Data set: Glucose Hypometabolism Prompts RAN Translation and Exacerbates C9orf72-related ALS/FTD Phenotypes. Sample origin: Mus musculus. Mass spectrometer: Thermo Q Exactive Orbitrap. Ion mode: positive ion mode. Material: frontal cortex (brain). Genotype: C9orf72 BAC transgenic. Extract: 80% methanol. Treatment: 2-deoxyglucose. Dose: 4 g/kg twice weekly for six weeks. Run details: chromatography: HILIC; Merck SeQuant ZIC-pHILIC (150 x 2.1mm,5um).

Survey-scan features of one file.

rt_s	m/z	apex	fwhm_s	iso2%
510	263.051	9.4e4	11	-
510	369.211	7.7e4	10	-
510	227.113	6.8e4	9	-
510	168.065	5.6e4	9	-
510	269.059	4.5e4	6	-
510	185.114	4.1e4	15	-
510	357.211	4.1e4	5	-
511	211.068	3.9e5	7	-
511	184.080	1.9e5	9	-
511	175.107	1.9e5	7	-
511	184.094	1.4e5	7	-
511	274.186	1.2e5	5	-
511	156.076	7.2e4	12	-
511	248.168	7.1e4	12	-
511	161.130	5.3e4	5	-
511	154.086	3.0e4	9	-
512	189.086	3.6e5	17	-
512	321.102	8.7e4	11	-
512	323.063	7.5e4	13	-
513	212.127	2.2e5	7	-
516	95.060	4.1e5	18	-
516	94.052	8.4e4	96	-
516	107.966	8.0e4	15	-
516	225.028	7.3e4	15	-
517	243.182	3.7e5	5	-
517	245.179	1.2e5	5	-
518	610.181	5.5e4	22	-
518	164.143	5.2e4	11	-
518	172.060	3.0e4	17	-
521	124.075	1.9e5	12	-
521	122.071	6.9e4	9	-
522	104.114	2.1e5	12	-
522	104.095	2.1e5	7	-
522	104.119	2.0e5	11	-
522	144.101	1.3e5	15	-
522	184.045	5.8e4	30	-
522	156.138	5.5e4	49	-
523	123.043	1.8e5	14	-
523	443.181	1.5e5	10	-
523	119.049	9.1e4	14	-
